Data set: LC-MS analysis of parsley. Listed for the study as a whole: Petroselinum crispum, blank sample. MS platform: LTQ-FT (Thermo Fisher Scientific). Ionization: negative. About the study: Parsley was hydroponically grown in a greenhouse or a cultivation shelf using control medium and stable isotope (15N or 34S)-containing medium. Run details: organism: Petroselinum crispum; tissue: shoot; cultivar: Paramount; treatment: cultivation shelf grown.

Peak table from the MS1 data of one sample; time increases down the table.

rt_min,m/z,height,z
56.16,1205.3386,4.6e4,-
56.16,345.4845,3.0e4,-
56.16,502.5310,2.5e4,-
56.16,473.1364,2.1e4,-
56.19,995.3785,1.2e5,1
56.19,690.9634,1.1e5,-
56.19,469.1510,7.5e4,-
56.19,1452.8858,5.9e4,-
56.19,614.2077,4.5e4,-
56.22,614.1789,1.2e5,-
56.22,690.9486,1.2e5,-
56.22,673.2273,1.1e5,-
56.22,552.7631,1.0e5,-
56.22,671.9707,6.5e4,-
56.22,520.7164,6.5e4,-
56.22,949.3023,6.2e4,-
56.22,674.4884,6.2e4,-
56.22,345.4793,5.5e4,-
56.22,502.5082,5.3e4,-
56.22,845.0843,5.1e4,-
56.22,368.5087,5.0e4,-
56.22,1129.4185,4.4e4,-
56.22,520.9671,3.7e4,-
56.25,675.7546,1.1e5,-
56.25,1122.3763,9.7e4,-
56.25,1234.4334,9.7e4,1
56.25,557.1037,9.4e4,-
56.25,959.3231,9.1e4,1
56.25,552.7556,8.7e4,-
56.25,839.1752,8.6e4,-
56.25,1144.2911,8.4e4,2
56.25,1105.4917,7.9e4,-
56.25,482.1036,7.4e4,-
56.25,111.4278,7.4e4,-
56.25,518.0938,7.0e4,-
56.25,560.7629,6.6e4,-
56.25,561.6376,6.5e4,-
56.25,559.4562,6.3e4,-
56.25,840.1541,5.9e4,-
56.25,1206.3415,5.6e4,-
56.25,841.1355,5.5e4,-
56.25,480.8157,4.5e4,-
56.25,325.1551,4.1e4,-
56.25,676.2911,3.9e4,-
56.25,560.0205,3.3e4,-
56.25,481.4585,3.1e4,-
56.25,565.6082,3.0e4,-
56.25,557.1832,2.8e4,-
56.25,557.1896,2.4e4,-
56.25,557.1752,2.4e4,-
56.29,748.6504,1.2e5,-
56.29,563.8367,1.1e5,-
56.29,959.6918,1.1e5,-
56.29,518.4668,1.0e5,-
56.29,610.5730,1.0e5,-
56.29,481.1372,9.1e4,-
56.29,847.0727,8.6e4,-
56.29,483.7230,8.3e4,-
56.29,557.1519,7.2e4,-
56.29,1114.6968,6.7e4,-
56.29,966.1304,6.7e4,-
56.29,562.5152,6.1e4,-
56.29,480.1747,6.0e4,-
56.29,519.5891,5.5e4,-
56.29,1106.1220,5.1e4,-
56.29,482.4265,5.0e4,-
56.29,517.3491,5.0e4,-
56.29,368.5206,5.0e4,-
56.29,448.2630,5.0e4,-
56.29,1116.1448,4.8e4,1
56.29,1115.0454,4.5e4,3
56.29,481.7810,4.4e4,-
56.29,749.4294,4.3e4,-
56.29,449.9439,4.3e4,-
56.29,1114.9723,4.2e4,2
56.29,1115.5017,3.7e4,3
56.29,450.7892,3.6e4,-
56.29,1114.8854,3.4e4,-
56.29,1201.3823,3.3e4,-
56.29,554.8386,3.1e4,-
56.29,1116.1009,3.1e4,3
56.29,1114.8362,3.0e4,-
56.29,562.6615,2.9e4,-
56.29,163.0398,2.9e4,-
56.29,1114.7764,2.8e4,3
56.29,558.5885,2.6e4,-
56.33,789.6448,7.4e4,-
56.33,751.7770,6.1e4,-
56.33,1351.3409,5.6e4,2
56.33,450.5068,5.3e4,-
56.33,963.5450,4.8e4,-
56.33,517.5973,4.4e4,-
56.33,745.5497,4.3e4,-
56.33,556.9880,4.1e4,-
56.33,1115.0157,4.0e4,1
56.33,557.0820,3.0e4,-
56.33,1116.5485,2.9e4,-
56.33,560.1812,2.8e4,-
56.33,1114.8061,2.3e4,-
56.33,1117.4199,2.2e4,-
56.37,552.7475,1.1e5,-
56.37,223.2616,7.8e4,-
56.37,1116.3466,7.8e4,1
56.37,615.7948,7.8e4,-
56.37,613.6953,7.1e4,-
56.37,1115.4442,4.6e4,1
56.37,519.9644,4.4e4,-
56.37,559.8909,4.2e4,-
56.37,1125.5840,3.5e4,-
56.37,1107.1094,3.3e4,-
56.37,564.2785,3.3e4,-
56.37,1114.9115,3.2e4,-
56.37,1114.8516,2.9e4,-
56.37,1114.7338,2.1e4,3
56.41,557.1097,1.2e5,-
56.41,111.4278,8.3e4,-
56.41,1116.3598,7.6e4,-
56.41,480.4950,6.2e4,-
56.41,1126.9098,5.5e4,-
56.41,520.3402,5.4e4,-
56.41,1103.8610,5.0e4,-
56.41,1124.5635,4.8e4,-
56.41,449.3821,3.9e4,-
56.41,448.5425,3.6e4,-
56.41,557.0943,3.5e4,-
56.41,554.2692,3.3e4,-
56.41,1115.5440,3.2e4,2
56.41,611.6106,3.1e4,-
56.41,1114.7918,3.0e4,3
56.41,1115.6533,2.9e4,2
56.41,557.0669,2.5e4,-
56.41,557.1789,2.5e4,-
56.41,513.1308,2.3e4,-
56.45,561.2000,1.1e5,-
56.45,614.1889,1.1e5,-
56.45,560.3268,1.0e5,-
56.45,552.7739,9.3e4,-
56.45,1115.1062,8.1e4,1
56.45,1354.0145,7.7e4,-
56.45,1343.9072,7.1e4,-
56.45,1115.0612,6.2e4,3
56.45,1348.9409,6.1e4,-
56.45,349.0932,5.7e4,-
56.45,564.7208,3.9e4,-
56.45,750.9934,3.5e4,-
56.45,425.2110,3.5e4,-
56.45,1114.8961,3.4e4,2
56.45,1139.2260,3.3e4,-
56.45,480.9231,3.1e4,-
56.45,559.4403,3.1e4,-
56.45,1115.5233,3.0e4,-
56.45,557.0857,3.0e4,-
56.45,1114.8216,2.9e4,-
56.45,1115.5685,2.6e4,1
56.45,557.0244,2.6e4,-
56.45,560.6177,2.2e4,-
56.49,1127.6492,1.2e5,-
56.49,846.0770,8.7e4,-
56.49,1125.8862,8.6e4,-
56.49,518.8403,8.2e4,-
56.49,479.8547,7.6e4,-
56.49,789.6721,7.6e4,-
56.49,1105.5247,7.5e4,-
56.49,1115.0911,5.7e4,-
56.49,1114.9862,5.5e4,-
56.49,1114.2662,5.1e4,-
56.49,1397.3558,4.7e4,-
56.49,1116.4181,4.6e4,-
56.49,1116.3780,4.6e4,-
56.49,557.1562,4.4e4,-
56.49,1114.9558,4.4e4,2
56.49,520.0897,4.0e4,-
56.49,655.0985,3.9e4,-
56.49,1114.9261,3.7e4,2
56.49,502.5158,3.6e4,-
56.49,451.0713,3.3e4,-
56.49,557.0768,3.2e4,-
56.49,557.0540,3.1e4,-
56.49,1116.5939,3.1e4,-
56.49,1116.4882,3.0e4,-
56.49,1114.8663,2.7e4,-
56.49,1116.7029,2.6e4,-
56.53,483.0738,6.9e4,-
56.53,557.0964,4.6e4,-
56.53,527.0776,3.8e4,-
56.53,557.2710,3.6e4,-
56.53,1116.5033,3.1e4,-
56.53,470.1544,2.6e4,-
56.53,1115.5866,2.3e4,-
56.56,516.2366,5.3e4,-
56.56,960.9729,4.7e4,-
56.56,1118.2272,4.0e4,-
56.56,1116.5336,3.5e4,-
56.56,557.1690,3.3e4,-
56.56,371.5369,2.8e4,-
56.56,345.4886,2.8e4,-
56.60,557.1607,3.5e4,-
56.60,557.1824,2.6e4,-
56.60,368.5154,2.5e4,-
56.60,1203.3214,2.4e4,-
56.62,557.1465,1.2e5,-
56.62,691.1525,6.1e4,1
56.62,1207.2823,5.8e4,1
56.62,1137.2519,3.5e4,-
56.62,1170.1915,3.5e4,-
56.65,690.9724,7.2e4,-
56.65,552.7819,5.3e4,-
56.65,557.1649,3.5e4,-
56.71,1169.1891,5.4e4,-
56.71,1168.1834,2.5e4,-
56.71,657.0560,2.4e4,-
56.75,1187.4008,1.2e5,1
56.75,1153.2261,4.4e4,1
56.79,671.4016,2.2e4,-
56.82,629.2620,9.2e4,1
56.86,1145.2799,2.8e4,1
56.94,605.1514,2.8e4,1
56.97,943.2676,4.9e4,1
56.97,957.3051,2.8e4,1
56.97,661.2875,2.4e4,1
57.00,787.2455,3.0e4,1
57.03,557.1874,1.2e5,1
57.03,513.1978,2.2e4,-
57.03,1029.3259,2.1e4,1
57.09,587.1405,9.0e4,1
57.13,757.4014,2.8e4,1
57.17,1189.2693,1.2e5,1
57.17,594.1300,7.1e4,2
57.21,572.1354,5.9e4,2
57.32,577.2289,1.2e5,1
57.32,649.1406,8.6e4,1
57.40,483.2447,9.3e4,1
57.40,437.2391,2.4e4,1
57.51,855.2351,4.1e4,1
57.62,613.2500,6.6e4,1
57.62,589.3227,2.8e4,1
57.65,833.2515,4.6e4,1
57.77,861.2462,3.4e4,1
57.77,1087.3100,2.2e4,1
57.84,817.2562,2.1e4,1
57.92,349.0928,1.2e5,1
57.92,577.2867,2.2e4,1
57.96,1029.2679,6.1e4,1
57.96,659.2356,4.7e4,1
57.96,923.2622,2.1e4,1
58.00,925.4809,2.7e4,1
58.10,1205.3375,2.5e4,1
58.17,513.1402,5.7e4,1
58.17,933.3194,2.1e4,1
58.23,735.2150,3.6e4,1
58.30,721.2707,3.4e4,1
58.34,857.2513,4.0e4,1
58.54,669.3853,3.5e4,1
58.54,949.3136,2.6e4,1
58.62,689.3021,2.4e4,1
58.62,577.2869,2.3e4,1
58.62,619.2394,2.1e4,1
58.69,674.2748,4.5e4,1
58.69,497.2603,2.9e4,1
58.72,659.2719,4.8e4,1
58.80,327.2176,5.0e4,-
58.80,979.3252,4.4e4,1
58.80,779.1822,3.9e4,1
58.80,377.1816,2.6e4,-
58.80,933.3187,2.2e4,1
58.84,755.3703,8.8e4,1
58.84,333.1917,7.1e4,1
58.84,379.1973,5.3e4,1
58.92,689.2081,5.5e4,1
58.92,735.2135,3.5e4,1
58.96,599.2709,5.1e4,1
59.14,514.1435,5.2e4,1
59.18,763.2085,5.0e4,1
59.18,699.2499,2.5e4,1
59.25,1017.4400,2.5e4,1
59.29,327.2176,1.0e5,1
59.33,845.2512,3.0e4,1
59.33,1173.3105,2.7e4,1
59.41,981.3046,5.9e4,1
59.53,765.2240,2.6e4,1
59.78,1029.2680,3.9e4,1
59.83,571.2032,3.4e4,1
59.87,925.4800,2.8e4,1
60.19,1287.5645,1.0e5,1
60.19,659.2718,3.5e4,1
60.19,679.2533,2.8e4,1
60.23,706.2726,7.4e4,1
60.35,845.2516,3.0e4,1
60.43,627.2459,2.9e4,1
60.54,405.2129,1.1e5,1
60.54,359.2074,8.7e4,1
60.54,403.1972,4.4e4,-
60.97,1035.3349,4.1e4,1
61.09,933.3391,5.9e4,1
61.47,523.2184,2.7e4,1
61.51,793.4372,7.1e4,1
61.51,839.4429,4.8e4,1
61.71,557.2600,2.9e4,1
61.71,933.3392,2.1e4,1
61.95,579.2445,3.6e4,1
62.08,513.1400,2.8e4,1
62.62,643.2601,3.9e4,1
63.09,1032.4955,4.7e4,1
63.77,363.1810,4.5e4,1
63.81,703.1657,2.2e4,-
64.03,1002.4847,5.2e4,1
64.54,559.2757,2.5e4,1
64.54,235.1010,2.4e4,1
65.05,647.3281,5.3e4,1
65.14,809.2296,3.8e4,1
65.31,775.2446,6.0e4,1
65.35,641.2612,8.3e4,1
65.86,309.0436,2.3e4,1
66.16,859.2812,3.5e4,1
66.16,309.2069,2.8e4,1
66.16,972.4745,2.1e4,1
66.29,693.3328,6.5e4,1
66.29,1014.4848,3.0e4,1
66.76,883.4174,2.1e4,1
68.06,883.4171,3.7e4,1
68.75,695.3482,7.6e4,1
70.03,923.3129,2.3e4,1
70.59,646.3161,3.4e4,1
71.21,923.3126,6.3e4,1
71.59,675.3595,1.2e5,1
71.59,711.3360,2.3e4,1
71.63,738.3548,3.5e4,1
72.74,521.2526,5.5e4,1
72.78,485.2758,1.0e5,1
72.78,1017.5656,1.0e5,1
72.92,251.0680,3.2e4,-
72.92,531.2713,2.2e4,-
73.00,675.3595,3.0e4,1
73.00,507.2963,2.5e4,1
73.11,1060.2191,4.7e4,1
73.11,843.1050,2.6e4,-
73.11,517.7193,2.3e4,-
73.11,562.9564,2.2e4,-
73.15,964.8377,2.3e4,-
73.15,962.2546,2.2e4,-
73.74,474.2624,3.9e4,1
74.30,681.2966,2.6e4,1
74.47,697.2280,3.1e4,1
74.47,861.4330,2.2e4,1
74.99,474.2622,1.2e5,1
75.03,905.3024,2.2e4,1
75.11,309.2069,6.5e4,1
75.11,639.2456,3.0e4,1
75.85,677.3752,3.9e4,1
75.85,309.2070,3.2e4,1
76.29,713.2592,7.7e4,1
76.76,562.3146,6.2e4,1
76.94,505.2804,1.1e5,1
76.94,568.2761,2.8e4,1
77.76,647.3278,2.5e4,1
78.45,1483.4105,3.3e4,1
78.45,1483.0772,2.9e4,1
78.49,953.5627,5.1e4,1
78.49,1483.7452,3.3e4,1
78.77,311.2227,4.7e4,1
78.95,689.3517,2.8e4,1
78.99,653.3751,1.2e5,1
79.03,716.3701,3.0e4,1
79.89,953.5635,8.4e4,1
80.22,311.2227,3.6e4,1
80.44,631.3850,2.6e4,1
80.83,653.3749,3.1e4,1
81.69,559.3120,9.1e4,1
82.13,655.3692,3.6e4,1
82.42,380.9765,3.8e4,-
82.46,863.4943,1.1e5,1
82.46,449.2544,2.2e4,1
82.49,494.2394,2.9e4,1
82.54,444.9726,3.4e4,-
82.65,950.5759,5.1e4,1
82.86,1083.6642,2.4e4,1
83.06,293.2120,3.3e4,-
83.23,293.2120,5.5e4,1
83.86,520.2679,4.7e4,1
83.91,487.2911,3.0e4,1
84.07,741.4058,8.0e4,1
84.21,905.5639,7.1e4,1
84.41,971.6117,3.8e4,1
84.66,1083.6643,8.3e4,1
84.66,504.3098,3.7e4,1
85.26,875.4640,3.4e4,1
85.44,841.4953,4.5e4,1
86.03,875.4641,3.4e4,1
86.16,485.2754,7.0e4,1
86.74,478.2937,4.0e4,1
87.61,295.2277,8.2e4,1
89.18,489.3068,2.2e4,1
89.22,869.3596,4.5e4,1
89.22,823.3540,4.2e4,1
89.31,705.3484,2.8e4,1
89.57,392.2110,8.7e4,-
89.79,537.3278,4.1e4,1
89.91,504.3096,2.3e4,1
90.49,753.4059,7.0e4,1
91.07,494.9692,7.7e4,1
